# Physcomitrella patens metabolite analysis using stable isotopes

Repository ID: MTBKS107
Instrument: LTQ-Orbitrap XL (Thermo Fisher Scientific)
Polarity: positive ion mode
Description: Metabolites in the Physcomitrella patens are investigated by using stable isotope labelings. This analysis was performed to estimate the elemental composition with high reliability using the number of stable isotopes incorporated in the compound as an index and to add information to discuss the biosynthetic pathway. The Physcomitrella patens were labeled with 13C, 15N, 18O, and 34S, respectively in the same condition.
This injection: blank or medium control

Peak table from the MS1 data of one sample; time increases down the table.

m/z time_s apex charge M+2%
234.959 211 5.4e3 - -
172.019 211 5.3e3 - -
218.994 211 4.8e3 - -
218.981 211 4.0e3 - -
274.201 211 3.8e3 - -
354.285 211 3.7e3 - -
578.239 211 3.6e3 - -
578.226 211 3.6e3 - -
196.154 214 1.4e4 - -
238.201 214 1.1e4 - -
284.018 214 7.8e3 - -
296.243 214 7.7e3 - -
162.998 214 7.2e3 - -
188.638 214 4.8e3 - -
578.351 214 4.1e3 - -
578.326 214 4.1e3 - -
177.967 214 3.9e3 - -
245.993 216 1.0e4 - -
288.919 216 5.9e3 - -
758.222 216 5.4e3 1 -
299.081 216 4.0e3 - -
158.959 218 1.2e4 - -
158.949 218 6.5e3 - -
158.968 218 4.7e3 - -
578.052 218 4.0e3 - -
243.038 218 3.8e3 - -
163.972 218 3.5e3 - -
190.993 221 1.1e4 - -
186.959 221 9.5e3 - -
110.522 221 8.9e3 - -
182.988 221 6.2e3 - -
198.671 221 5.0e3 - -
201.976 221 4.4e3 - -
294.228 221 3.5e3 - -
378.358 221 3.4e3 - -
216.003 221 3.3e3 - -
160.965 223 5.3e3 - -
417.377 228 8.6e3 - -
181.988 228 5.5e3 - -
321.894 228 5.2e3 - -
128.107 228 4.5e3 - -
265.104 228 4.2e3 - -
202.972 228 3.5e3 - -
234.959 230 5.4e3 - -
190.951 230 3.7e3 - -
228.986 233 1.1e4 - -
573.850 233 4.3e3 - -
578.099 235 4.6e3 - -
182.029 235 4.6e3 - -
578.131 235 4.2e3 - -
257.035 235 3.3e3 - -
188.619 238 3.8e3 - -
397.191 240 1.3e4 - -
225.987 240 9.2e3 - -
205.962 240 6.5e3 - -
179.064 240 5.5e3 - -
241.999 240 4.0e3 - -
198.660 243 6.3e3 - -
188.960 243 5.4e3 - -
198.664 245 6.0e3 3 -
158.968 245 4.9e3 - -
186.948 245 3.9e3 - -
379.870 245 3.9e3 - -
186.964 245 3.8e3 - -
251.009 248 3.3e3 - -
234.959 250 4.9e3 - -
238.928 250 4.4e3 - -
264.004 250 3.8e3 - -
216.207 253 7.0e3 - -
141.953 255 5.5e3 - -
238.918 255 3.7e3 - -
578.198 255 3.5e3 - -
325.220 261 4.7e3 - -
438.349 261 3.7e3 - -
186.962 266 4.0e3 - -
577.971 268 3.9e3 - -
239.931 268 3.5e3 - -
180.159 271 1.7e4 - -
325.113 271 3.4e3 - -
577.915 273 4.3e3 - -
185.117 273 3.8e3 - -
110.522 273 3.4e3 - -
228.986 276 5.7e3 - -
119.082 276 4.1e3 - -
578.121 276 3.5e3 - -
198.650 279 5.8e3 - -
102.034 281 1.6e4 - -
140.962 281 1.3e4 1 -
578.071 281 3.8e3 - -
218.975 281 3.7e3 - -
190.979 284 1.6e4 - -
192.976 284 1.1e4 - -
151.950 284 1.1e4 - -
181.988 284 1.0e4 - -
186.981 284 9.7e3 - -
151.035 284 8.2e3 - -
194.975 284 6.6e3 - -
153.949 284 6.1e3 - -
143.997 284 5.3e3 - -
185.023 284 5.0e3 - -
578.011 284 4.1e3 - -
274.007 284 3.7e3 - -
149.953 286 1.6e4 - -
210.024 289 3.9e3 - -
234.959 294 4.1e3 - -
198.637 297 4.5e3 - -
145.930 302 1.5e4 - -
578.171 302 3.5e3 - -
141.956 305 6.2e3 - -
322.238 305 4.5e3 - -
198.633 307 4.3e3 - -
234.959 310 3.8e3 - -
157.086 315 3.8e3 - -
413.266 318 1.2e4 - -
141.961 320 5.3e3 - -
186.952 320 4.1e3 - -
1221.992 323 3.9e3 - -
175.119 325 4.7e3 - -
578.120 333 3.8e3 - -
228.986 333 3.8e3 - -
134.987 336 8.7e3 - -
252.011 336 4.2e3 - -
232.974 336 3.7e3 - -
182.988 349 7.6e3 - -
232.984 349 6.9e3 - -
186.960 349 5.9e3 - -
186.953 349 4.5e3 - -
232.986 349 4.4e3 - -
190.995 349 3.9e3 - -
186.961 349 3.7e3 - -
195.085 349 3.4e3 - -
200.972 352 1.5e4 - -
172.956 354 8.4e3 - -
356.119 354 3.7e3 - -
146.938 359 1.0e4 - -
178.028 367 1.2e4 - -
196.038 367 4.7e3 - -
136.953 370 1.1e4 - -
181.011 370 5.4e3 - -
190.995 370 3.5e3 - -
152.016 373 4.6e3 - -
198.614 373 4.4e3 - -
206.022 373 3.8e3 - -
154.119 375 8.3e3 - -
741.195 375 3.4e3 - -
249.970 378 5.0e3 - -
276.970 380 4.7e3 - -
204.985 383 7.0e3 - -
194.042 383 3.6e3 - -
578.157 383 3.5e3 - -
197.096 386 5.5e3 - -
219.949 388 1.2e4 - -
234.977 388 1.2e4 - -
522.203 388 5.6e3 - -
255.988 388 4.1e3 - -
217.957 391 6.9e3 - -
325.113 391 4.0e3 - -
321.012 391 3.6e3 - -
284.001 391 3.6e3 - -
268.061 393 7.8e3 - -
392.356 393 4.3e3 - -
219.538 396 5.7e3 - -
194.941 396 5.4e3 - -
176.032 401 7.7e3 - -
198.606 401 3.5e3 - -
227.035 404 1.4e4 - -
209.024 407 7.0e3 - -
245.045 407 4.5e3 - -
237.019 409 4.8e3 - -
260.975 412 1.4e4 - -
237.977 412 1.2e4 - -
237.959 414 5.4e3 - -
198.602 414 5.4e3 - -
163.123 417 1.2e4 - -
118.086 417 9.9e3 - -
190.995 417 4.3e3 - -
102.128 417 4.1e3 - -
578.040 417 3.7e3 - -
265.006 419 1.6e4 - -
142.966 419 1.1e4 - -
171.138 419 1.1e4 - -
193.989 419 8.9e3 - -
183.102 419 7.7e3 - -
205.962 419 4.3e3 - -
297.243 419 3.8e3 - -
239.175 419 3.4e3 - -
141.957 422 9.8e3 - -
182.982 422 9.4e3 - -
182.980 422 5.9e3 - -
199.169 422 5.5e3 - -
216.967 422 4.8e3 - -
188.625 422 4.2e3 - -
212.008 422 4.2e3 - -
195.090 422 3.9e3 - -
141.953 422 3.9e3 - -
188.636 422 3.9e3 - -
176.922 422 3.6e3 - -
218.983 424 1.0e4 - -
198.598 424 6.9e3 - -
269.248 424 6.5e3 - -
185.117 424 5.6e3 - -
172.981 424 4.9e3 - -
269.211 424 4.8e3 - -
224.012 424 4.5e3 - -
196.003 424 4.5e3 - -
191.983 424 4.2e3 - -
577.736 424 4.0e3 - -
183.043 424 3.5e3 - -
188.631 424 3.4e3 - -
157.086 424 3.3e3 - -
197.081 427 1.1e4 - -
173.978 427 8.7e3 - -
181.029 427 7.4e3 - -
227.201 427 7.2e3 - -
163.061 427 3.7e3 - -
188.625 427 3.6e3 - -
239.935 427 3.6e3 - -
302.030 427 3.4e3 - -
168.983 429 1.4e4 - -
235.169 429 1.3e4 - -
318.907 429 9.2e3 - -
155.029 429 8.8e3 - -
151.035 429 6.7e3 - -
126.971 429 6.5e3 - -
213.149 429 4.9e3 - -
186.993 429 4.0e3 - -
221.984 429 3.7e3 - -
281.248 429 3.7e3 - -
223.021 429 3.7e3 - -
142.962 432 1.4e4 - -
255.232 432 1.4e4 1 -
214.988 432 1.2e4 - -
178.964 432 1.0e4 - -
205.086 432 9.0e3 - -
310.016 432 8.7e3 - -
127.979 432 7.6e3 - -
198.593 432 6.1e3 - -
182.988 432 5.3e3 - -
578.033 432 5.2e3 - -
272.258 432 4.7e3 - -
204.123 432 3.9e3 - -
188.617 432 3.8e3 - -
294.206 432 3.7e3 - -
303.289 432 3.6e3 - -
143.959 432 3.5e3 - -
205.143 432 3.4e3 - -
299.258 432 3.4e3 - -
577.947 432 3.4e3 - -
186.981 434 9.6e3 - -
149.023 434 8.8e3 - -
107.070 434 8.0e3 - -
210.009 434 7.1e3 - -
444.405 434 6.9e3 1 -
348.347 434 4.7e3 - -
188.630 434 4.3e3 - -
102.034 434 4.2e3 - -
227.053 434 3.8e3 - -
188.643 434 3.4e3 - -
232.014 434 3.3e3 - -
285.221 436 1.5e4 - -
171.102 436 6.4e3 - -
131.070 436 4.2e3 - -
227.128 436 3.9e3 - -
175.090 439 4.6e3 - -
269.045 439 4.5e3 - -
213.160 439 4.3e3 - -
578.070 439 3.8e3 - -
233.175 439 3.6e3 - -
578.014 439 3.4e3 - -
255.066 441 8.1e3 - -
211.096 441 7.0e3 - -
232.154 441 5.3e3 - -
286.225 441 5.0e3 - -
578.055 441 3.8e3 - -
164.984 444 1.5e4 - -
192.979 444 8.7e3 - -
328.321 444 6.0e3 - -
210.968 447 7.7e3 - -
211.144 447 3.9e3 - -
190.975 449 5.6e3 - -
191.962 449 3.8e3 - -
314.010 449 3.4e3 - -
154.119 452 9.0e3 - -
282.021 452 7.3e3 - -
188.000 452 3.4e3 - -
259.061 454 1.3e4 - -
138.507 454 8.3e3 - -
210.054 454 6.7e3 - -
223.040 454 5.8e3 - -
393.220 454 4.6e3 - -
196.097 454 4.4e3 - -
242.050 454 4.1e3 - -
364.324 454 4.1e3 - -
150.969 457 4.9e3 - -
219.001 459 1.3e4 - -
192.043 459 9.2e3 - -
167.032 459 4.6e3 - -
208.058 459 4.6e3 - -
237.995 459 3.9e3 - -
201.976 459 3.3e3 - -
270.004 462 1.4e4 - -
158.949 462 1.1e4 - -
194.042 462 4.3e3 - -
578.038 464 3.4e3 - -
160.964 467 1.1e4 - -
141.961 467 5.9e3 - -
198.588 467 5.5e3 - -
297.015 467 4.6e3 - -
229.143 467 3.3e3 - -
205.969 470 1.6e4 - -
388.342 470 8.9e3 - -
246.994 470 5.0e3 - -
274.159 470 3.9e3 - -
149.961 472 1.1e4 - -
204.985 472 7.1e3 - -
281.001 472 4.1e3 - -
284.001 472 3.5e3 - -
176.032 475 8.4e3 - -
280.004 475 5.4e3 - -
131.950 475 4.6e3 - -
578.110 475 3.8e3 - -
204.967 480 1.1e4 - -
176.972 480 5.6e3 - -
199.029 480 5.0e3 - -
198.583 480 4.8e3 - -
443.215 482 4.7e3 - -
261.009 485 5.8e3 - -
578.057 485 3.5e3 - -
141.956 490 9.0e3 - -
152.128 490 4.1e3 - -
232.984 493 5.3e3 - -
182.988 493 5.1e3 - -
182.981 495 4.7e3 - -
199.988 498 1.6e4 - -
304.892 498 1.2e4 - -
246.996 498 3.3e3 - -
232.974 503 3.7e3 - -
150.014 506 4.2e3 - -
190.995 508 5.5e3 - -
234.947 511 3.5e3 - -
273.258 516 5.4e3 - -
173.030 521 7.6e3 - -
578.065 521 3.6e3 - -
578.162 521 3.4e3 - -
198.569 529 3.9e3 - -
236.939 542 4.0e3 - -
141.956 555 6.6e3 - -
195.092 555 3.3e3 - -
232.976 563 4.6e3 - -
200.972 566 1.2e4 - -
195.993 571 1.7e4 - -
198.560 571 4.4e3 - -
200.972 574 1.2e4 - -
182.989 579 3.9e3 - -
196.038 584 5.0e3 - -
157.974 584 3.6e3 - -
171.102 587 5.2e3 - -
125.096 595 3.9e3 - -
143.107 597 1.1e4 - -
300.290 597 5.7e3 - -
198.554 597 4.6e3 - -
157.122 600 6.7e3 - -
241.216 600 6.0e3 - -
154.131 602 5.3e3 - -
141.127 602 4.8e3 - -
145.122 605 6.9e3 - -
169.122 605 4.0e3 - -
145.930 608 1.1e4 - -
141.091 608 4.9e3 - -
185.154 608 4.6e3 - -
181.122 608 4.0e3 - -
187.133 608 3.4e3 - -
135.117 608 3.3e3 - -
360.150 610 1.4e4 - -
101.060 610 1.0e4 - -
255.988 610 1.0e4 - -
157.159 610 9.6e3 - -
143.959 610 4.1e3 - -
221.117 610 3.7e3 - -
127.112 613 1.1e4 - -
139.112 613 1.1e4 - -
207.969 613 5.9e3 - -
169.086 613 5.8e3 - -
121.072 613 5.0e3 - -
173.154 613 4.8e3 - -
176.930 613 3.4e3 - -
219.031 615 1.4e4 - -
245.045 615 8.7e3 - -
194.941 615 8.2e3 - -
217.106 615 8.0e3 - -
115.112 615 5.8e3 - -
1121.998 615 5.0e3 - -
261.185 615 3.8e3 - -
578.212 615 3.7e3 - -
164.948 618 1.7e4 - -
283.263 618 1.7e4 1 -
143.143 618 1.6e4 1 -
192.979 618 1.3e4 - -
137.133 618 1.1e4 1 -
186.981 618 1.1e4 - -
